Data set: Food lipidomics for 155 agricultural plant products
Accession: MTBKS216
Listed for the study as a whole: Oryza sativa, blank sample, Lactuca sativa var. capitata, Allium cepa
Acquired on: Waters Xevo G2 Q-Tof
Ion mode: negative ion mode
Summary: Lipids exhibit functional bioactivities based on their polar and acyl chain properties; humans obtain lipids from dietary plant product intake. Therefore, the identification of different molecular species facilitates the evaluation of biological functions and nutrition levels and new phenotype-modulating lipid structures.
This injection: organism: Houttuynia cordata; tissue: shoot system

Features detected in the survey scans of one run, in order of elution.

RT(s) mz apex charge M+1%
95 133.0106 6.5e2 - -
95 279.9080 3.1e2 - -
95 199.8022 3.2e2 - -
95 320.7200 5.4e2 - -
95 158.9755 5.4e2 - -
95 335.0792 4.2e2 - -
95 206.9678 2.3e2 - -
95 195.8069 5.1e2 - -
95 162.8378 3.0e2 - -
95 173.0083 2.2e2 - -
96 297.8679 2.3e2 - -
96 173.0408 1.6e2 - -
96 447.0916 7.7e2 - -
96 666.0657 3.2e2 - -
96 221.8413 6.5e2 - -
96 223.8376 2.6e2 - -
97 197.1547 3.7e2 - -
97 210.9506 3.1e2 - -
97 261.8928 2.5e2 - -
97 324.7165 2.1e2 - -
97 303.9410 1.7e2 - -
98 322.7111 5.5e2 - -
98 197.8094 7.6e2 - -
98 447.0995 4.8e2 - -
98 142.8834 2.9e2 - -
98 189.8581 3.0e2 - -
98 115.0036 2.8e2 - -
98 199.8106 3.7e2 - -
99 221.9009 4.6e2 - -
99 106.0425 2.2e2 - -
99 199.9415 1.9e2 - -
99 182.8354 1.8e2 - -
99 158.9770 3.9e2 - -
99 111.0116 3.0e2 - -
99 431.2449 2.1e2 - -
99 351.0667 2.4e2 - -
99 206.9722 2.3e2 - -
99 137.0342 1.8e2 - -
99 339.1981 1.7e2 - -
100 142.8798 1.6e2 - -
100 221.8415 5.6e2 - -
101 320.7135 3.4e2 - -
101 191.0574 2.6e2 - -
101 197.8070 8.0e2 - -
101 871.4834 3.6e2 - -
101 299.1984 2.0e2 - -
101 322.7153 5.1e2 - -
101 318.7186 2.9e2 - -
101 162.8400 2.0e2 - -
101 351.0720 1.7e2 - -
101 123.0584 1.6e2 - -
102 160.8410 3.7e2 - -
102 303.9361 3.3e2 - -
102 133.0170 6.7e2 - -
102 279.9100 2.4e2 - -
102 431.2439 2.3e2 - -
102 197.1529 1.6e2 - -
102 311.2332 5.7e2 - -
102 261.8902 3.0e2 - -
102 134.8982 2.0e2 - -
103 210.9517 2.0e2 - -
103 199.8029 4.4e2 - -
103 463.0823 3.1e2 - -
103 109.0409 7.6e2 - -
103 310.2416 5.8e2 - -
103 144.8811 2.7e2 - -
104 255.8234 5.9e2 - -
104 324.7115 4.4e2 - -
104 221.8396 7.0e2 - -
104 111.0082 7.0e2 - -
104 259.8102 3.2e2 - -
104 199.8067 2.6e2 - -
105 142.8839 3.4e2 - -
105 335.0779 2.8e2 - -
105 297.8746 2.4e2 - -
105 471.3451 2.3e2 - -
106 431.2457 7.4e2 - -
106 221.8426 6.7e2 - -
106 875.4715 3.3e2 - -
106 134.8924 2.0e2 - -
106 148.0539 1.8e2 - -
106 887.4530 1.7e2 - -
106 257.8200 3.8e2 - -
106 101.9364 1.5e2 - -
106 195.8122 4.7e2 - -
106 299.8679 1.8e2 - -
106 107.0241 1.8e2 - -
106 116.9275 1.7e2 - -
107 182.8343 2.5e2 - -
107 144.8852 2.2e2 - -
107 158.9764 5.0e2 - -
108 648.1264 2.1e2 - -
109 199.8017 5.8e2 - -
109 160.8413 3.5e2 - -
109 219.8417 7.0e2 - -
109 255.8204 4.3e2 - -
109 437.2550 2.5e2 - -
110 130.0372 1.9e2 - -
110 162.8375 5.4e2 - -
110 121.0403 1.6e2 - -
111 436.2538 5.2e2 - -
111 134.8926 2.6e2 - -
111 123.0548 1.9e2 - -
111 137.0021 3.1e2 - -
112 219.8454 9.3e2 - -
112 360.2588 4.2e2 - -
112 221.8974 3.4e2 - -
112 299.2022 2.8e2 - -
112 137.0283 2.1e2 - -
112 257.8211 3.2e2 - -
112 121.0318 2.0e2 - -
113 195.8100 7.1e2 - -
113 436.2474 4.5e2 - -
113 221.8460 5.7e2 - -
113 299.8625 3.6e2 - -
114 463.0813 2.3e2 - -
114 320.7093 4.5e2 - -
114 431.2341 1.7e2 - -
114 195.8053 7.7e2 - -
114 257.8180 3.9e2 - -
114 182.8351 2.7e2 - -
115 353.0840 5.7e2 - -
115 136.0473 4.9e2 - -
115 255.8190 3.6e2 - -
115 134.0348 2.1e2 - -
115 225.7994 1.7e2 - -
115 324.7132 4.2e2 - -
116 452.2770 8.6e2 - -
116 115.0025 5.4e2 - -
116 148.0489 2.8e2 - -
116 158.9746 6.8e2 - -
116 162.8354 2.6e2 - -
116 159.9755 2.1e2 - -
116 107.0239 2.6e2 - -
116 136.0504 2.2e2 - -
117 257.8193 4.7e2 - -
117 142.8818 4.2e2 - -
117 144.9220 2.8e2 - -
117 540.3256 1.7e2 - -
118 100.9326 9.2e2 - -
118 460.2495 7.7e2 - -
118 335.0720 2.1e2 - -
118 111.0057 7.7e2 - -
118 351.0739 2.1e2 - -
119 106.0372 3.6e2 - -
119 447.0937 3.4e2 - -
119 419.2787 2.2e2 - -
119 109.0394 7.6e2 - -
120 141.0195 3.6e2 - -
120 133.0121 7.3e2 - -
120 650.4055 2.5e2 - -
120 324.7201 2.3e2 - -
120 101.9336 2.3e2 - -
120 195.8101 8.3e2 - -
120 320.7148 4.0e2 - -
120 321.2335 2.4e2 - -
120 417.2637 2.2e2 - -
120 119.0235 1.7e2 - -
121 162.8401 2.7e2 - -
121 134.8957 2.0e2 - -
121 318.7158 2.8e2 - -
121 321.2441 4.2e2 - -
121 173.0110 2.4e2 - -
121 157.9307 2.0e2 - -
122 134.0338 2.2e2 - -
122 144.9206 3.7e2 - -
122 160.8400 3.6e2 - -
122 324.7110 2.1e2 - -
122 463.0878 1.9e2 - -
122 148.0501 3.5e2 - -
122 121.0371 2.6e2 - -
122 136.0524 2.0e2 - -
123 713.4173 5.1e2 - -
123 142.8854 2.1e2 - -
123 431.2416 1.8e2 - -
124 107.0261 3.2e2 - -
124 353.0912 3.1e2 - -
124 288.1941 3.3e2 - -
124 115.0019 3.8e2 - -
124 225.7962 2.3e2 - -
124 655.2158 1.7e2 - -
124 625.3685 7.4e2 - -
124 447.0954 4.2e2 - -
124 726.4166 2.0e2 - -
125 221.8415 7.9e2 - -
125 223.8355 1.7e2 - -
125 324.7045 3.9e2 - -
125 781.4180 2.8e2 - -
125 658.4096 1.9e2 - -
125 322.7134 7.1e2 - -
125 109.0377 6.2e2 - -
125 255.8215 4.0e2 - -
125 144.9236 2.0e2 - -
126 320.7128 7.5e2 - -
126 162.8324 3.9e2 - -
127 626.3691 4.5e2 - -
127 101.9344 2.1e2 - -
127 768.4530 5.2e2 - -
127 447.0852 2.6e2 - -
127 123.0552 2.3e2 - -
127 144.8778 4.3e2 - -
127 549.3407 3.6e2 - -
127 318.7178 2.1e2 - -
128 353.0847 4.6e2 - -
128 144.9211 3.1e2 - -
128 199.8085 3.0e2 - -
128 116.9285 2.5e2 - -
128 142.8826 2.1e2 - -
128 625.3801 5.0e2 - -
128 257.8168 4.2e2 - -
128 225.1840 2.7e2 - -
128 187.9438 2.7e2 - -
128 1017.5197 2.0e2 - -
128 221.8951 1.6e2 - -
128 656.3876 3.9e2 - -
128 431.2479 3.2e2 - -
128 162.8360 2.7e2 - -
129 111.0066 6.7e2 - -
129 114.9998 5.0e2 - -
129 678.3608 2.1e2 - -
129 160.8388 2.0e2 - -
129 351.0731 1.8e2 - -
130 627.3622 7.3e2 1 39
130 505.3583 3.9e2 - -
130 805.5132 1.8e2 - -
131 698.3761 3.0e2 - -
131 517.3774 2.2e2 - -
132 662.3243 4.9e2 - -
132 628.3585 4.5e2 - -
133 195.8108 5.9e2 - -
133 353.0917 2.3e2 - -
133 192.0226 2.1e2 - -
133 173.0449 1.6e2 - -
133 335.2554 3.8e2 - -
133 107.0242 3.8e2 - -
133 551.3638 2.2e2 - -
134 627.3686 5.3e2 - -
134 219.8448 8.2e2 - -
134 130.0390 3.9e2 - -
134 225.1826 3.8e2 - -
134 101.9362 3.8e2 - -
134 144.9233 2.6e2 - -
135 111.0061 5.6e2 - -
135 662.3387 3.1e2 - -
135 119.0272 2.2e2 - -
135 109.0398 8.2e2 - -
135 121.0444 3.8e2 - -
135 255.8205 5.0e2 - -
135 142.8818 2.8e2 - -
135 493.3408 2.3e2 - -
135 221.8446 5.1e2 - -
136 257.8183 5.1e2 - -
136 492.3329 3.5e2 - -
136 197.8085 8.6e2 - -
136 111.0092 7.4e2 - -
136 464.3365 5.8e2 - -
136 261.8904 2.2e2 - -
136 320.7143 5.0e2 - -
136 299.1980 4.6e2 - -
136 353.0832 1.6e2 - -
137 271.2259 4.1e2 - -
137 465.3469 1.6e2 - -
137 660.4259 9.3e2 - -
137 221.8391 4.1e2 - -
137 145.0511 2.8e2 - -
137 322.7162 5.8e2 - -
137 255.8205 2.7e2 - -
137 447.0844 2.6e2 - -
137 101.9325 2.6e2 - -
137 297.8672 1.9e2 - -
138 318.7177 4.3e2 - -
138 144.9205 4.0e2 - -
138 173.0074 2.5e2 - -
138 279.9113 2.2e2 - -
138 506.3523 5.9e2 - -
138 221.8439 5.2e2 - -
138 661.4242 2.0e2 - -
139 195.8113 8.7e2 - -
139 144.8842 3.3e2 - -
139 121.0378 3.3e2 - -
139 146.8793 2.6e2 - -
139 591.2684 6.0e2 - -
139 137.0095 3.8e2 - -
139 507.3515 2.7e2 - -
140 770.4645 7.9e2 - -
140 134.8927 2.5e2 - -
140 320.7137 4.8e2 - -
140 137.0054 1.6e2 - -
140 199.8047 6.3e2 - -
140 134.0359 3.8e2 - -
140 164.0466 3.5e2 - -
140 447.0965 3.0e2 - -
141 197.8069 9.1e2 - -
141 119.0247 3.9e2 - -
141 115.0053 3.9e2 - -
141 1126.5908 3.0e2 - -
141 261.8890 1.8e2 - -
141 669.4470 1.8e2 - -
141 160.8420 3.6e2 - -
141 142.8816 3.5e2 - -
141 770.4535 9.1e2 - -
142 463.0898 2.6e2 - -
142 219.8465 8.3e2 - -
142 279.9061 2.2e2 - -
142 299.1972 1.9e2 - -
142 173.0463 1.6e2 - -
142 303.9392 3.9e2 - -
142 478.3531 3.5e2 - -
142 115.0019 2.2e2 - -
142 1128.6103 2.4e2 - -
143 277.2185 8.7e2 1 17
143 116.9269 2.1e2 - -
143 109.0376 4.4e2 - -
143 320.7144 4.2e2 - -
143 625.3830 1.5e2 - -
143 101.9341 2.6e2 - -
144 121.0413 2.2e2 - -
144 782.4276 7.4e2 - -
144 195.8127 5.6e2 - -
144 261.8919 3.6e2 - -
144 353.0985 3.2e2 - -
144 757.4285 1.5e2 - -
144 322.7095 6.0e2 - -
144 115.0053 3.8e2 - -
144 659.3993 3.6e2 - -
144 663.4283 3.5e2 - -
144 255.8235 2.7e2 - -
144 870.5043 2.7e2 - -
145 646.4202 7.7e2 - -
145 324.7187 6.1e2 - -
145 221.8450 5.4e2 - -
145 279.9035 2.1e2 - -
145 168.9857 2.4e2 - -
145 134.8948 2.3e2 - -
146 627.3929 2.2e2 - -
146 322.7195 5.3e2 - -
146 610.3818 4.0e2 - -
146 201.8024 1.9e2 - -
147 488.2874 3.2e2 - -
147 144.9220 3.1e2 - -
148 182.8357 6.6e2 - -
149 133.0104 5.2e2 - -
149 1128.5994 2.6e2 - -
149 464.3423 2.7e2 - -
149 200.8606 1.9e2 - -
151 197.8075 9.3e2 - -
151 747.4729 8.3e2 - -
151 367.2845 3.0e2 - -
151 162.8394 1.7e2 - -
151 175.0228 8.6e2 - -
151 115.0038 6.2e2 - -
151 107.0250 1.8e2 - -
151 101.9329 3.2e2 - -
151 635.4004 6.0e2 - -
151 519.3660 4.1e2 - -
151 221.8369 4.0e2 - -
151 654.4089 3.3e2 - -
151 106.0394 2.6e2 - -
152 653.4221 8.2e2 - -
152 133.0140 7.9e2 - -
152 160.8381 2.1e2 - -
152 671.4727 1.9e2 - -
152 109.0404 9.0e2 - -
152 663.4356 2.2e2 - -
152 255.8178 2.2e2 - -
152 134.0377 2.1e2 - -
153 1104.5889 5.6e2 - -
153 121.0403 2.8e2 - -
153 1129.6155 2.0e2 - -
153 574.3271 4.2e2 - -
153 851.5054 2.4e2 - -
153 257.8199 1.8e2 - -
153 169.8740 4.1e2 - -
153 353.0913 4.1e2 - -
153 520.3775 2.7e2 - -
154 199.8050 5.7e2 - -
154 671.4655 2.4e2 - -
154 162.8406 3.0e2 - -
154 157.0492 1.9e2 - -
154 195.8099 7.6e2 - -
154 350.2789 1.6e2 - -
154 130.0377 2.2e2 - -
154 107.0234 2.0e2 - -
155 115.0045 6.1e2 - -
155 221.8437 3.8e2 - -
155 436.3464 2.2e2 - -
155 142.0400 2.1e2 - -
155 111.0085 6.7e2 - -
155 461.3308 4.6e2 - -
155 142.8836 3.1e2 - -
155 299.1994 2.8e2 - -
155 123.0576 1.5e2 - -
155 144.8846 4.8e2 - -
155 225.7971 2.0e2 - -
155 637.4211 1.6e2 - -
156 851.5331 4.4e2 - -
156 144.9237 3.5e2 - -
156 851.5189 4.0e2 - -
156 695.4577 2.2e2 - -
156 175.0226 7.1e2 - -
